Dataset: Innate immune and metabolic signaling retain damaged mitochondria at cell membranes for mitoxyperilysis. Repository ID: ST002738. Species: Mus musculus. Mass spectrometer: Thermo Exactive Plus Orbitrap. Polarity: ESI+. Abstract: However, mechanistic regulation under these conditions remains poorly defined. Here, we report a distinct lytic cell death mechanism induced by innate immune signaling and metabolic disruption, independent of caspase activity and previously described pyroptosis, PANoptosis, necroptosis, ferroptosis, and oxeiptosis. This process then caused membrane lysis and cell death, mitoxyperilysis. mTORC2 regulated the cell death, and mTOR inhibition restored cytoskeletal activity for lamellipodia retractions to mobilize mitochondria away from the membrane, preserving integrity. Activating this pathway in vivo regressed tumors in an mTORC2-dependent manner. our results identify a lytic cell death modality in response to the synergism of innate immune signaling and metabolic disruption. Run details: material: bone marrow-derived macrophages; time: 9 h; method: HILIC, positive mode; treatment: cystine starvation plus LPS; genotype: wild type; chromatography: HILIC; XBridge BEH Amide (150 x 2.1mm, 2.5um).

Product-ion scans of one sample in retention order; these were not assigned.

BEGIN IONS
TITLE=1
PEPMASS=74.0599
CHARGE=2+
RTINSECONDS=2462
74.060 100
57.034 30
56.050 14
END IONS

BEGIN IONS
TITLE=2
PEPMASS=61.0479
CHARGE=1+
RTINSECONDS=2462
61.048 100
61.042 18
END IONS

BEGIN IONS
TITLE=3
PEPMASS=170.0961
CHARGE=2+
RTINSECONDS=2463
175.972 2
170.096 100
153.070 1
111.092 29
93.057 8
92.049 9
70.065 5
68.050 3
59.061 2
END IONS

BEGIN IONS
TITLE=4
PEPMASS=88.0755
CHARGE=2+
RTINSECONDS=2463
88.076 100
72.998 4
71.069 2
71.049 1
70.065 30
60.045 3
56.050 2
END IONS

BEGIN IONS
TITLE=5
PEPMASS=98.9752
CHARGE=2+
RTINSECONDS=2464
116.986 38
98.975 45
71.049 4
57.045 3
56.965 100
END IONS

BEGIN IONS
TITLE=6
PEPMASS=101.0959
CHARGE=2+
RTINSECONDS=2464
119.019 7
84.044 3
83.049 3
72.081 5
60.045 10
59.061 38
59.049 7
57.070 100
56.050 8
55.055 34
53.003 6
END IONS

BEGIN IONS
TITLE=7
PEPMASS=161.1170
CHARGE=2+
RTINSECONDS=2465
179.040 7
143.036 3
137.029 35
133.686 2
133.101 4
133.065 18
119.086 7
119.019 100
105.070 9
102.055 3
101.008 10
96.995 4
87.044 48
72.081 3
59.061 3
57.070 9
END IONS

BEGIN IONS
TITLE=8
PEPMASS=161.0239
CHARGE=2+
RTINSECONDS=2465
179.040 7
144.102 3
143.036 8
137.030 32
133.101 2
133.065 24
119.086 4
119.019 100
105.070 8
102.055 2
101.008 14
87.044 36
72.081 3
57.070 7
END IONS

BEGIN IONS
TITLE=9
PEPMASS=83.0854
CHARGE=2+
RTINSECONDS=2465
83.085 7
56.050 20
55.055 100
53.039 3
53.002 4
END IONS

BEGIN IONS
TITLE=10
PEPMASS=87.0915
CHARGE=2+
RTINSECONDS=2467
87.092 100
70.065 63
59.061 4
59.049 3
53.039 2
END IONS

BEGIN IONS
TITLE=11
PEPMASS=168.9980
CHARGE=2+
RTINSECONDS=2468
187.009 2
174.972 13
168.998 100
158.978 7
156.962 1
150.987 1
123.117 1
123.080 1
122.956 1
109.101 1
109.065 4
95.085 1
85.028 1
81.070 2
END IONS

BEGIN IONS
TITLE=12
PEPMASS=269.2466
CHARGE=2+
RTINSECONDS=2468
251.179 6
237.220 2
219.210 11
213.076 5
209.133 2
163.148 9
157.101 2
157.013 34
149.132 13
143.085 2
139.003 100
135.117 19
125.096 8
123.117 7
121.101 20
111.117 10
111.080 7
111.008 20
109.101 11
107.085 14
97.101 25
97.065 10
95.086 18
93.070 11
85.101 5
83.085 36
81.070 22
79.054 6
71.085 12
69.070 35
68.997 5
67.054 10
57.070 33
55.054 12
END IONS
